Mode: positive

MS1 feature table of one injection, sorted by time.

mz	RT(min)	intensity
157.013	1.56	3.7e1
201.959	1.56	3.2e1
287.982	1.56	2.5e1
443.967	1.56	7.2e0
111.008	1.57	4.0e1
335.945	1.57	2.4e1
104.112	1.57	1.8e1
381.085	1.58	2.1e1
102.087	1.61	7.3e0
130.969	1.63	3.3e1
242.986	1.65	1.0e1
156.970	1.65	8.1e0
186.958	1.66	9.1e0
322.085	1.66	8.1e0
117.937	1.67	1.8e1
128.953	1.68	2.9e1
228.970	1.69	3.2e1
130.055	1.71	3.3e1
256.961	1.71	1.1e1
348.069	1.72	2.4e1
337.593	1.73	2.3e1
256.128	1.73	2.0e1
130.964	1.73	2.6e1
673.178	1.73	1.6e1
143.964	1.73	1.5e1
142.962	1.73	8.5e0
114.976	1.75	1.1e1
275.982	1.75	7.1e0
127.039	1.76	1.4e1
158.960	1.78	5.1e1
152.062	1.78	1.2e1
143.042	1.78	1.1e1
135.940	1.78	7.1e0
124.051	1.79	4.2e1
121.066	1.79	2.8e1
148.060	1.79	1.0e1
121.063	1.80	4.1e1
172.065	1.80	1.1e1
127.035	1.80	9.1e0
323.083	1.81	4.9e1
